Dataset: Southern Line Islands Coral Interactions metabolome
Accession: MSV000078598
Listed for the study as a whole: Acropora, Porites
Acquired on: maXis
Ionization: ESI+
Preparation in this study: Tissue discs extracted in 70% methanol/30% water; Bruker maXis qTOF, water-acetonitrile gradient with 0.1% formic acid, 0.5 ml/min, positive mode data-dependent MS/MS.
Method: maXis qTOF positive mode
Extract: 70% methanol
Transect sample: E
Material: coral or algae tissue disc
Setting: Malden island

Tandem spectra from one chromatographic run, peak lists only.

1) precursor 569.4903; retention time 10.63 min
Mass;norm. int.
109.1025;6.80
111.1493;7.81
138.1335;7.09
158.9630;15.62
159.9681;9.55
175.9506;8.69
177.0930;8.83
203.8497;7.67
226.9516;70.46
282.3208;8.25
283.3206;11.15
317.2550;8.11
390.0900;7.09
407.1602;7.38
433.2472;7.09
457.3263;8.39
499.4489;8.39
501.4646;11.43
502.4645;12.30
567.3348;13.32
567.4636;12.16
569.4903;100.00

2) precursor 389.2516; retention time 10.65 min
Mass;norm. int.
122.0970;6.68
133.0213;5.82
156.8369;6.31
177.0478;6.56
221.1126;5.44
223.1101;7.30
232.1482;5.44
233.1074;5.44
257.1376;7.06
261.1747;5.57
287.1496;6.56
291.1659;5.57
310.3656;6.31
317.1661;5.69
326.7402;5.57
331.1912;6.19
343.1965;5.82
387.1991;11.63
387.2388;17.58
387.2882;9.16
387.3288;5.57
389.2508;100.00

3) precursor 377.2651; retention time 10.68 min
Mass;norm. int.
120.8402;32.62
123.0799;29.08
153.0491;49.63
158.9728;37.60
162.1378;30.49
165.0909;31.91
208.1373;29.79
209.1551;31.20
235.1328;32.62
249.1738;31.91
263.1600;52.49
278.1485;30.49
292.1523;29.08
303.1294;37.60
307.1588;29.79
312.1180;31.20
317.2061;50.34
321.3342;36.18
331.3291;29.79
351.2110;29.79
375.2394;100.00
375.3170;58.89

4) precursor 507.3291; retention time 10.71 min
Mass;norm. int.
97.0700;8.48
123.0396;7.09
123.1152;6.68
233.0432;6.68
247.1200;7.23
254.2788;9.88
263.1662;12.51
266.1483;7.51
278.1350;7.09
283.1094;7.93
293.1326;6.68
402.3110;7.09
431.2737;6.82
445.3588;6.95
504.4141;9.46
504.5179;22.95
505.2598;8.76
505.3353;100.00
505.4112;8.62
505.4272;10.99
505.5074;19.89
507.3284;47.44

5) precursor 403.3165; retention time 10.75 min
Mass;norm. int.
123.0434;64.75
123.0956;46.66
151.0334;52.39
205.0821;44.75
217.1194;44.75
244.1478;52.39
255.1600;75.24
257.1126;44.75
271.1384;44.75
279.1921;62.84
291.1295;48.56
298.0573;43.80
313.2076;53.32
317.2133;59.03
329.1837;45.70
331.2065;100.00
332.1960;42.85
344.7809;42.85
347.1983;71.44
387.2144;46.66
401.2566;89.50
401.3051;79.98

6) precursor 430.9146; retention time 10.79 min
Mass;norm. int.
137.8832;6.73
154.0058;6.73
158.9659;35.52
167.0683;7.60
205.1103;6.73
219.1413;7.02
226.9518;100.00
227.9565;11.84
293.1667;7.60
307.1760;7.17
323.2777;6.73
331.1513;6.73
347.1898;6.87
371.3009;7.17
373.2278;8.04
389.2214;11.99
429.1465;9.50
429.2011;10.24
429.2292;10.24
429.2686;13.45
429.2841;16.52
429.3276;19.74

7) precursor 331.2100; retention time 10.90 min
Mass;norm. int.
91.0562;18.15
125.9941;20.00
134.1027;13.33
135.1141;15.19
179.0772;17.04
179.1145;15.55
185.1200;19.26
191.1860;13.33
229.1020;15.55
234.1544;11.11
240.2636;20.00
241.2642;16.30
248.1791;12.22
255.1568;11.85
273.1559;12.60
275.1615;15.19
289.2140;12.60
317.2022;11.85
319.1620;11.48
329.1486;13.71
329.1941;12.60
331.2092;100.00

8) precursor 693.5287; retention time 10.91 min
Mass;norm. int.
139.1507;12.84
158.9596;14.86
215.0393;13.60
216.9240;16.88
226.9525;17.13
235.1361;12.60
251.1226;13.10
251.2709;13.10
282.3202;13.10
284.0585;12.60
396.4094;12.09
420.8911;17.63
502.8658;13.10
629.5514;15.87
673.5353;15.11
689.6803;12.60
690.4682;18.90
690.7823;15.87
691.4498;15.37
691.8073;13.10
692.0126;15.87
693.5308;100.00

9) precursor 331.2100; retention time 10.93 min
Mass;norm. int.
95.0842;19.52
111.0466;12.38
124.0912;12.14
135.1025;10.00
174.0578;10.00
184.1356;10.00
187.8870;11.19
189.1194;8.33
189.1659;8.57
201.1508;10.47
203.0976;10.00
206.0810;7.62
230.9251;10.24
240.2676;17.61
254.0072;10.00
255.1187;11.66
261.1109;9.52
261.1495;10.71
273.1394;10.71
275.1727;7.14
329.1702;7.14
331.2108;100.00

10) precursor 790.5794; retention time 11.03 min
Mass;norm. int.
130.1595;22.97
152.1494;9.56
206.0896;9.19
226.9531;20.59
233.7495;9.19
243.9404;9.92
276.9518;9.38
309.1856;9.38
323.1158;9.74
362.9272;12.32
379.9166;13.78
447.8944;13.05
460.2997;9.38
494.5670;25.20
495.5703;18.93
496.5654;9.38
506.3156;9.92
508.5708;11.58
787.5053;10.30
787.5660;10.66
788.6609;12.68
790.5831;100.00

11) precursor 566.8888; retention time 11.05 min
Mass;norm. int.
131.0841;8.73
158.9632;41.99
170.7932;10.36
226.9495;100.00
227.9529;13.45
280.2966;9.09
282.3082;18.73
284.2887;8.91
293.1699;9.09
295.1511;11.46
331.8179;10.18
385.0155;9.82
464.5276;9.27
497.1900;10.91
503.2930;9.09
563.3851;23.63
564.3781;33.64
564.6116;12.55
565.2715;16.72
565.3121;16.91
565.3452;22.55
565.3813;16.72

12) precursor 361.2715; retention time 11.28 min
Mass;norm. int.
90.9820;44.26
91.0523;32.77
123.0910;32.77
137.0968;40.98
158.9659;100.00
163.0742;37.70
179.0983;34.42
181.0801;39.33
221.8694;39.33
226.8449;38.51
226.9528;32.77
274.1433;34.42
282.2496;32.77
289.1493;31.95
293.1737;33.60
299.2056;42.61
305.2364;50.79
307.2077;40.98
308.1608;37.70
345.1797;36.88
359.2011;90.14
359.2247;34.42

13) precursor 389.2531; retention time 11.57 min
Mass;norm. int.
141.0897;3.64
149.0184;4.92
175.0728;3.92
184.9738;3.55
193.0924;3.92
208.9597;3.55
209.0863;3.10
251.9781;3.46
265.1109;3.64
287.0789;3.92
289.0854;3.10
291.0821;3.64
320.1335;4.10
323.1997;4.01
331.2156;4.01
334.1723;3.10
341.1945;3.82
372.2561;3.74
387.1871;3.46
387.2321;8.83
387.2889;4.74
389.2515;100.00

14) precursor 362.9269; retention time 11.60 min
Mass;norm. int.
109.1024;16.38
123.0412;33.11
125.0929;15.67
158.9634;100.00
179.1102;21.61
195.1023;16.03
203.1370;15.33
226.9473;24.74
230.1783;16.72
237.1390;16.03
249.1140;15.33
251.0909;16.03
268.3153;15.67
271.1591;15.33
293.1717;16.72
296.2007;17.42
305.2036;16.03
345.2054;20.91
352.8315;15.67
360.2526;17.08
361.2293;75.59
361.2686;68.65

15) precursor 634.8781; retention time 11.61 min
Mass;norm. int.
158.9661;12.50
195.7812;10.75
215.1440;10.96
226.9527;100.00
226.9951;10.75
227.9502;19.08
237.1144;10.75
276.8089;10.96
294.9362;18.86
296.1596;11.40
325.1736;10.96
362.9276;77.20
430.9133;25.00
477.3073;11.18
482.1373;11.62
498.9035;13.60
631.3956;17.76
631.5264;26.98
632.3248;14.04
632.4002;13.82
632.4999;14.26
632.5574;11.62

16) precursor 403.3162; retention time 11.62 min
Mass;norm. int.
117.0977;51.34
165.1675;38.06
166.9500;37.18
233.1166;39.82
285.0518;38.06
293.9169;38.94
317.2123;50.44
317.2371;38.06
331.2120;84.96
335.1475;45.14
343.2446;53.10
345.1647;38.06
345.2283;44.26
347.1384;40.72
347.1856;63.72
357.2341;43.36
378.1693;46.02
385.2354;38.06
401.2237;52.22
401.2673;61.96
401.2955;100.00
403.3137;96.49

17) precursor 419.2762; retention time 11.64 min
Mass;norm. int.
111.0423;13.50
143.0680;13.22
148.1109;14.66
171.0666;14.66
191.0591;15.52
203.1427;14.66
228.1176;14.07
251.1317;13.22
251.1664;13.22
265.2174;13.22
287.1202;14.94
292.1692;15.81
307.2297;14.07
309.1923;13.79
359.2502;17.53
361.2342;16.38
399.2790;14.37
400.2858;15.52
403.2220;21.26
417.2479;43.68
417.2991;38.79
419.2782;100.00

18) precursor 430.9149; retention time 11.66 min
Mass;norm. int.
108.0840;19.01
137.0944;18.25
138.0632;19.78
158.9650;100.00
181.0826;18.63
183.0942;18.63
197.1257;17.11
206.9558;17.87
245.1520;16.74
248.0970;18.25
276.1667;19.01
277.1268;17.87
277.1864;20.53
291.2307;19.01
293.1632;27.00
303.1117;16.74
341.1421;17.49
363.2326;19.40
391.7581;18.63
415.2812;20.53
429.2339;40.67
429.3293;35.74

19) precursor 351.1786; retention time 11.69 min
Mass;norm. int.
107.0870;41.60
109.1034;43.36
122.0685;42.48
123.0799;42.48
137.0455;30.08
137.0964;35.40
139.1153;30.98
163.0386;29.20
186.1230;37.16
191.0646;30.08
199.1373;45.14
204.1538;42.48
221.1465;35.40
235.1293;30.08
247.1701;34.52
257.1856;31.86
265.1558;33.62
291.1596;33.62
293.2272;30.98
306.1062;32.74
338.2224;40.70
349.1862;100.00

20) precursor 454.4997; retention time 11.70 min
Mass;norm. int.
147.0833;15.93
155.1045;13.87
164.9272;17.11
177.1327;15.04
198.2256;15.04
202.2146;14.45
226.2508;45.73
230.2483;26.54
253.1005;20.06
254.2852;22.12
256.2596;25.95
267.1690;16.22
302.1883;15.64
335.1561;18.58
383.2294;15.34
393.2726;14.16
395.2169;17.11
408.7520;15.34
436.4935;22.42
442.8242;15.04
452.2332;16.81
454.4973;100.00

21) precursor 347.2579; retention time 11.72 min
Mass;norm. int.
114.0638;73.06
122.0685;82.69
123.0843;92.31
125.0963;75.00
145.0986;53.84
158.1082;67.31
164.8301;55.78
177.0956;80.75
179.1436;84.62
181.1631;67.31
256.7932;55.78
257.1252;71.13
261.1877;71.13
272.7543;48.06
273.1625;100.00
287.1559;78.81
292.1590;73.06
298.0293;63.44
327.1543;63.44
329.1228;53.84
331.2131;61.56
345.1796;76.94

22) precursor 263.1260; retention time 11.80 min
Mass;norm. int.
121.0986;75.85
134.0657;63.82
135.1024;50.00
179.0665;75.85
180.7911;56.89
189.8727;75.85
190.9823;65.52
211.8406;55.19
218.1498;65.52
219.8602;100.00
229.8495;72.41
231.0974;44.81
247.1203;68.96

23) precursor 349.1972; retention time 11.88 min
Mass;norm. int.
113.0562;40.53
167.1016;31.88
191.1029;36.21
205.0960;31.88
207.1390;34.47
209.0771;43.97
221.0782;31.88
222.2517;50.00
235.1264;43.97
237.1051;37.06
257.1439;38.79
259.0912;31.88
261.1842;35.35
280.1633;37.06
283.0523;48.27
289.1693;37.94
293.1423;45.68
294.1693;35.35
305.1351;33.62
330.1957;37.94
333.1607;40.53
347.1980;100.00

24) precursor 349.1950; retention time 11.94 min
Mass;norm. int.
99.9621;61.75
107.0872;54.41
117.0700;55.88
123.0492;73.55
123.9649;61.75
163.0770;58.82
179.1012;75.02
194.0837;73.55
205.1250;69.15
233.1231;61.75
235.1322;54.41
259.0887;64.69
279.1256;64.69
283.1033;66.16
289.1734;61.75
292.9662;57.35
293.1137;60.28
293.2286;69.15
305.1255;54.41
333.2088;58.82
347.2053;100.00
347.2502;64.69

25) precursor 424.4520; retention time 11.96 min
Mass;norm. int.
124.1132;32.32
137.0921;56.40
144.1460;41.36
147.1194;33.84
172.1146;36.84
172.1687;61.67
173.1737;65.43
193.0809;60.89
195.0940;39.09
203.1710;35.33
219.1061;33.08
252.2779;33.84
258.1089;38.35
265.1071;39.84
289.1357;33.08
295.1843;33.08
309.1467;34.59
355.1907;37.60
357.1439;33.84
359.2194;33.84
422.2777;33.08
424.4504;100.00

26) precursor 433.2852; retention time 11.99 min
Mass;norm. int.
123.0406;23.18
158.9651;100.00
193.0828;22.31
220.1117;21.89
221.0754;21.03
237.1451;19.74
249.1063;21.03
249.1905;19.31
252.1450;19.31
263.1677;22.31
289.1750;20.61
306.1827;24.46
312.3028;21.03
313.1876;21.03
333.1718;21.46
359.2184;24.89
373.2307;24.89
373.3082;35.21
415.2770;26.61
431.2621;57.96
431.3435;59.23
433.2867;45.92

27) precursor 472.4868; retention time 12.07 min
Mass;norm. int.
61.0075;10.61
116.0543;19.10
135.0017;14.65
159.1210;10.83
170.0920;11.89
172.1194;16.35
173.1170;11.04
198.9971;10.40
250.1079;11.46
250.2622;9.98
267.1205;10.40
306.1797;15.92
333.1760;9.98
359.2538;9.98
361.2332;9.98
406.1090;10.19
415.2246;13.59
416.2753;10.19
455.0667;10.61
470.2682;11.25
470.8036;11.68
472.4892;100.00

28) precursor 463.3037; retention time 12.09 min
Mass;norm. int.
111.0802;13.20
153.0592;11.86
189.0904;15.21
223.0997;11.41
226.9535;11.86
253.1389;12.08
275.1035;13.20
296.8628;11.63
319.1905;11.63
335.2538;11.19
337.1643;12.52
359.2653;12.30
363.2032;11.63
394.0236;11.19
403.2735;13.65
443.3730;12.76
461.1458;18.57
461.2396;14.54
461.2775;13.87
461.3208;52.59
461.3548;31.98
463.3016;100.00

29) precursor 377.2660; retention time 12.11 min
Mass;norm. int.
133.1044;19.20
175.0440;24.55
219.1420;23.22
221.8551;22.33
247.1552;20.09
249.1250;20.53
261.1562;20.98
263.1283;19.64
289.1737;21.42
290.1832;19.64
307.1840;19.64
319.1494;28.12
319.1854;20.53
321.1067;22.77
321.1602;25.90
324.2063;23.22
333.1874;21.88
335.1922;22.33
349.1522;20.53
374.8183;20.98
375.2404;100.00
375.3481;19.64

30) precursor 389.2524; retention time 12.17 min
Mass;norm. int.
134.0773;4.49
137.0620;4.89
178.9836;5.08
188.9912;4.29
193.0867;8.67
205.0822;4.59
215.1384;4.89
255.1186;8.47
261.1590;7.28
274.1798;4.49
275.1231;4.79
289.1801;5.29
291.1579;5.88
315.1672;4.59
319.1654;6.38
321.1668;4.68
331.1847;6.48
331.2609;4.68
341.1856;8.87
387.2352;9.37
387.2900;9.17
389.2514;100.00

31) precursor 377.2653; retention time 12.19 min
Mass;norm. int.
137.0597;28.66
137.0946;28.66
141.0565;29.30
155.0774;38.21
158.9704;29.93
175.8241;30.57
193.0906;28.03
203.1120;29.30
219.1004;30.57
219.1326;34.40
221.0728;33.76
231.0733;33.13
249.1854;43.31
252.0854;33.76
289.2094;29.93
305.1845;31.20
309.1646;30.57
317.2068;28.66
321.1278;51.61
375.1944;44.58
375.2465;100.00
375.3550;34.40

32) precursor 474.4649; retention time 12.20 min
Mass;norm. int.
177.0588;7.65
177.1039;7.79
193.0841;9.00
249.1427;8.40
261.1463;8.40
309.1648;7.20
315.1780;7.95
331.2717;8.54
335.2174;7.20
337.1734;8.54
340.1953;7.95
346.2126;7.79
360.2317;7.79
364.3040;11.85
390.3147;7.35
413.2307;10.05
415.2768;8.40
415.3142;7.50
445.3037;7.65
471.2994;11.99
472.3512;11.40
472.4901;100.00

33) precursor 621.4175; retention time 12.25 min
Mass;norm. int.
200.9638;10.89
208.0707;9.48
221.1608;11.09
226.9493;18.14
248.1374;12.10
254.2836;14.32
282.3081;21.57
289.1790;11.29
303.9885;11.29
353.1859;11.09
402.3034;10.69
467.6977;9.68
492.5510;10.08
496.8210;10.08
520.5755;10.69
522.6023;17.74
557.2037;10.08
606.6399;12.10
618.4441;12.90
619.3036;11.09
619.3974;32.25
621.4176;100.00

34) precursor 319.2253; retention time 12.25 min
Mass;norm. int.
123.0796;64.62
136.0568;79.21
181.0877;72.95
187.0959;83.34
193.0777;87.53
205.1156;89.60
214.1404;93.79
219.1910;79.21
231.0785;95.86
231.0997;72.95
234.1261;58.36
253.1094;66.68
261.1549;68.75
263.0883;66.68
263.1496;62.49
300.0868;81.27
300.2316;85.41
301.1566;72.95
303.1320;64.62
316.1632;52.10
317.1620;64.62
317.2022;100.00

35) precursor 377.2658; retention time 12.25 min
Mass;norm. int.
111.0042;22.79
123.0421;21.40
149.0956;23.72
175.0332;33.96
177.1296;42.33
185.0922;22.33
197.0791;21.86
233.1283;20.00
249.1165;22.33
276.1729;21.40
289.1384;20.00
291.1216;23.25
292.1719;24.18
300.2040;20.94
319.1429;20.94
319.1873;53.03
333.1675;20.94
360.1773;24.18
373.1459;23.25
375.1850;29.30
375.2357;100.00
375.2987;21.86

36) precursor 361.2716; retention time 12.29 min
Mass;norm. int.
90.9745;24.12
99.0449;29.42
151.0784;30.00
158.9656;100.00
163.0693;24.71
176.1065;24.12
191.1033;31.18
221.1171;24.12
226.9556;24.71
265.1139;28.83
271.1234;24.12
287.1595;35.89
301.2128;24.71
303.1621;26.46
303.2404;24.71
305.1775;28.25
326.2336;26.46
330.1566;33.52
331.2134;28.25
331.2605;24.71
359.2145;61.77
359.2418;32.93

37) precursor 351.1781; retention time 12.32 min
Mass;norm. int.
107.0869;34.74
118.9723;39.82
121.0621;40.67
124.0443;39.82
129.0752;37.28
137.0943;38.99
147.0830;44.92
151.0780;37.28
157.0611;36.45
163.0740;33.89
193.0796;44.07
209.1115;34.74
215.0307;35.60
223.0951;41.53
226.1316;37.28
235.1263;34.74
237.1111;36.45
263.0853;41.53
292.1620;35.60
318.1378;36.45
349.1841;100.00
349.2437;77.98

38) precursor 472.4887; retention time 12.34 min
Mass;norm. int.
116.0542;16.32
130.1559;7.42
135.0005;7.71
136.0568;7.42
169.1065;8.31
172.1133;16.47
173.1184;12.46
175.9555;7.86
180.0687;7.27
189.0858;8.01
270.1435;6.98
275.1948;8.01
301.1566;8.16
319.1813;7.12
343.2255;8.46
355.1374;6.98
359.2601;7.12
361.2736;7.42
386.3245;8.46
457.2923;10.68
457.3457;8.61
472.4852;100.00

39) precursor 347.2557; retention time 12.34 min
Mass;norm. int.
97.0698;68.38
124.8413;55.01
159.0151;78.33
161.0899;61.69
169.9227;94.99
176.0849;70.02
189.1433;60.01
193.0861;93.35
198.0879;58.33
209.0854;100.00
231.0997;66.67
232.1296;83.33
273.1559;61.69
273.1911;60.01
274.1558;58.33
285.1050;78.33
285.1722;65.02
287.1317;60.01
291.2134;75.03
304.2038;61.69
329.1726;70.02
345.2121;68.38

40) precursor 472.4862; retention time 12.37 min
Mass;norm. int.
101.0634;9.63
116.0578;13.37
135.0075;9.98
172.1180;15.69
193.0920;11.23
203.1824;8.56
204.1140;8.38
225.1125;9.45
247.1733;10.52
261.1169;9.98
266.0965;8.73
365.1320;9.27
387.3185;13.90
403.3058;15.69
405.2532;8.91
413.3481;11.94
415.2440;8.91
416.2951;8.73
428.1548;10.88
429.2774;11.23
470.3540;9.80
472.4863;100.00

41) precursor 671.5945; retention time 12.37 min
Mass;norm. int.
219.1797;26.73
226.9510;79.20
255.1533;24.76
259.1203;25.24
281.2140;25.24
283.2603;38.11
295.1535;39.60
319.1472;23.77
319.2433;32.67
329.1011;25.73
333.1211;24.26
359.8345;24.26
375.2451;38.11
391.2661;24.76
407.1922;27.73
543.5046;28.71
581.5430;24.26
581.5767;27.73
669.4711;34.16
669.5760;54.44
669.6555;30.69
671.5960;100.00

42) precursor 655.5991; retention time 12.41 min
Mass;norm. int.
123.0467;19.93
136.1057;15.03
139.1551;16.02
149.0885;17.32
210.1461;16.35
243.9451;15.36
313.0642;15.36
313.1698;32.35
319.1861;20.91
359.2040;16.66
361.2155;16.66
376.3289;16.02
379.2419;20.59
402.3188;17.32
424.8744;15.69
520.5758;16.35
553.2043;15.36
652.5663;21.90
653.4173;37.92
653.4675;24.18
653.5867;88.23
655.5933;100.00

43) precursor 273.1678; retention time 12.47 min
Mass;norm. int.
104.9926;38.53
110.1111;11.85
111.0843;25.20
132.9848;25.20
159.0028;33.33
160.1294;20.74
172.1079;39.26
190.1608;20.74
215.0713;21.48
231.1580;34.08
235.0902;28.88
273.1662;100.00

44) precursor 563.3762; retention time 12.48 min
Mass;norm. int.
158.9633;32.42
195.1036;12.34
226.9510;98.73
227.9515;9.94
247.0547;12.89
250.1268;9.94
255.1195;14.92
265.1671;9.76
284.2911;13.26
293.1331;9.58
309.0351;11.05
366.0381;10.68
432.3705;11.42
485.7897;10.13
520.5871;12.15
527.3174;10.31
543.3859;9.94
560.4733;9.76
561.3499;26.71
561.4197;15.65
561.4346;13.62
563.3789;100.00

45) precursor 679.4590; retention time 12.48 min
Mass;norm. int.
98.1003;17.85
226.9483;50.15
409.2758;17.85
417.2615;17.50
433.3270;19.86
551.3225;38.38
551.3552;22.56
552.3538;17.50
607.3862;33.67
608.3970;52.54
624.0202;19.19
641.3967;18.52
645.9412;18.86
649.4565;17.50
650.4257;17.50
663.4504;24.24
664.4682;22.56
676.3974;24.91
677.3372;23.57
677.4290;42.09
677.4736;28.27
679.4635;100.00

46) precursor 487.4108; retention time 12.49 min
Mass;norm. int.
123.0416;18.68
125.0197;19.07
137.0643;18.68
231.1005;20.62
276.1706;18.68
277.1704;19.07
297.1438;20.62
314.1574;19.07
317.2482;17.50
333.1179;19.46
349.2000;18.29
371.1201;17.13
417.2113;32.69
422.2660;22.57
427.3463;19.07
431.2429;19.85
456.2605;26.07
460.1801;19.46
471.2571;18.29
485.3262;39.70
485.3928;71.97
487.4106;100.00

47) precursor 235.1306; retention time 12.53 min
Mass;norm. int.
61.9576;6.52
99.0406;41.31
121.0852;68.46
159.0980;32.62
166.0278;5.44
187.1451;35.86
187.8864;28.27
189.8832;100.00
197.8807;38.04
199.8848;22.83

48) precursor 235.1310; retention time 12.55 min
Mass;norm. int.
109.1045;33.33
153.8626;75.00
197.8671;100.00
211.8665;58.35

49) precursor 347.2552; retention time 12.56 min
Mass;norm. int.
109.0692;59.68
123.0451;69.35
140.9547;56.45
165.0538;59.68
173.1292;64.52
178.1221;62.90
209.0859;67.74
211.1342;54.84
215.1031;56.45
235.1298;62.90
237.1145;88.71
261.1421;58.06
273.1714;100.00
274.1729;54.84
275.1690;66.13
277.1385;70.97
279.1304;82.26
287.1424;53.23
291.1597;83.87
345.1611;66.13
345.1959;100.00
345.2461;56.45

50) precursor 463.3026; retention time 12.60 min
Mass;norm. int.
112.0470;9.70
137.1342;10.46
140.0535;9.31
191.0288;8.94
199.0923;9.50
205.1248;10.46
251.0874;10.08
292.1214;9.89
305.1736;15.41
323.1991;9.70
375.2427;10.46
375.2618;8.94
391.2365;9.12
393.1935;20.73
402.3030;12.16
417.2416;11.98
421.1781;9.12
443.2807;9.12
460.2947;14.06
461.2830;44.87
461.3567;47.34
463.2976;100.00

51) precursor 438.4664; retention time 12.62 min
Mass;norm. int.
109.1045;25.98
113.0563;23.21
123.0412;43.09
126.0274;27.08
135.1208;23.21
155.1069;24.87
175.0409;28.74
177.0982;28.17
183.0638;29.27
186.1842;100.00
193.1944;28.17
200.2045;28.17
207.1335;27.08
232.9067;28.17
251.1295;29.27
257.1537;24.87
291.0680;24.87
292.1045;34.81
383.2708;36.47
436.3057;36.47
436.3770;25.42
438.4641;98.88

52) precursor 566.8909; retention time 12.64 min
Mass;norm. int.
123.1222;5.57
136.0570;5.90
158.9640;66.94
226.9522;100.00
227.9575;9.06
228.9539;5.57
231.0577;5.46
237.1454;5.46
254.2819;9.72
282.3163;8.84
359.2494;5.57
366.8985;7.75
464.5207;8.73
466.8080;5.46
473.3021;5.68
495.4122;5.57
506.5747;9.72
520.5659;5.68
563.3721;23.14
564.2964;7.97
564.3734;21.95
565.3571;12.99

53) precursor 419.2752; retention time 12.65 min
Mass;norm. int.
122.0354;13.49
125.0951;12.70
127.0331;22.75
127.0796;13.49
154.0650;14.03
158.1356;13.23
193.0836;13.49
226.9616;12.70
235.1326;12.43
249.1704;18.79
251.0810;12.43
301.2573;12.70
329.1948;21.17
333.2081;13.76
347.1827;15.34
399.2762;14.03
403.2131;13.49
417.2404;32.01
417.2934;55.81
417.3316;26.46
417.3715;14.82
419.2764;100.00

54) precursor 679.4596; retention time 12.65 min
Mass;norm. int.
137.0571;18.88
190.1330;17.04
217.1072;17.04
221.1168;18.15
224.1399;16.66
226.9468;33.33
235.1203;17.77
249.1767;16.66
253.1795;20.00
257.0738;17.41
320.2182;18.88
349.2849;19.63
421.2271;17.04
532.3946;17.41
535.4943;18.88
551.3298;20.00
555.8713;24.07
607.3829;44.43
608.3983;28.52
663.4656;22.60
677.4306;43.70
679.4584;100.00

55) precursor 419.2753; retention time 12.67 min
Mass;norm. int.
90.9783;9.41
116.0493;9.63
149.0912;9.20
156.9892;9.41
193.0922;9.83
235.2062;12.34
237.1084;9.41
247.0985;10.04
263.1635;10.25
303.1400;10.88
331.8585;11.09
359.2509;17.99
365.2008;9.63
389.2653;9.41
401.3086;10.46
403.2477;11.93
404.2101;9.63
417.1813;9.41
417.2458;23.43
417.2902;18.62
417.3826;9.63
419.2772;100.00

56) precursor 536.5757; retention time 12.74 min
Mass;norm. int.
158.9652;10.82
167.0736;7.56
223.0934;6.96
237.1146;7.85
254.2848;30.22
293.1328;6.96
321.1666;9.19
331.3473;6.82
399.2950;6.96
435.2512;6.82
438.3376;6.82
446.2948;7.41
451.1348;8.15
492.5434;10.37
495.2628;9.19
506.3077;8.45
533.3262;14.66
533.8500;8.45
534.3350;10.37
534.3872;13.93
534.5353;10.52
536.5768;100.00

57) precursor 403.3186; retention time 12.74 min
Mass;norm. int.
137.0596;44.03
140.1454;48.61
146.1073;46.78
161.0347;44.96
216.1349;44.03
263.1600;40.35
265.1364;44.96
275.0437;43.12
291.1156;47.71
313.2005;68.82
315.1724;62.37
344.0528;48.61
344.1931;47.71
344.2374;59.65
345.1649;66.95
345.2773;45.87
346.1973;40.35
359.2912;43.12
374.1973;44.03
385.2387;50.45
401.2311;63.27
403.3205;100.00

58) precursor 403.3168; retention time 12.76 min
Mass;norm. int.
111.1178;29.30
123.0424;30.57
134.1187;31.84
137.0246;33.76
189.0863;30.57
205.0849;29.30
214.1294;31.20
223.0984;34.40
233.1593;34.40
249.1895;31.84
264.1942;31.84
265.1170;40.14
287.1468;33.13
289.1398;35.03
292.1557;29.93
294.2107;31.84
302.2187;29.93
341.1903;34.40
346.2492;30.57
385.2254;29.93
401.3075;52.88
403.3145;100.00

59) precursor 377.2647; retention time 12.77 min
Mass;norm. int.
77.9166;17.30
97.0642;17.30
106.9491;19.18
107.9704;17.66
109.1025;22.56
123.0844;17.66
152.1100;17.30
158.9619;16.92
173.0219;17.66
179.0672;28.56
191.1307;21.06
193.0866;19.92
235.0949;16.92
263.1688;34.20
291.1570;19.18
303.1814;17.30
319.1871;31.20
319.2220;21.06
360.2579;18.04
375.1741;24.82
375.2404;100.00
375.3263;29.32

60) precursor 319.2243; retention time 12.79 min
Mass;norm. int.
91.0543;60.51
95.0474;16.04
184.9792;41.96
199.0421;9.87
207.0966;37.03
208.1003;44.43
212.1306;35.80
219.1300;50.63
221.1025;55.57
229.8497;44.43
231.0824;24.68
233.1565;33.33
247.1330;32.09
249.1049;39.49
252.3194;7.41
259.1367;100.00
261.1559;59.24
263.1183;11.11
263.1732;58.02
303.1401;54.30
303.2718;20.98
317.1935;41.96
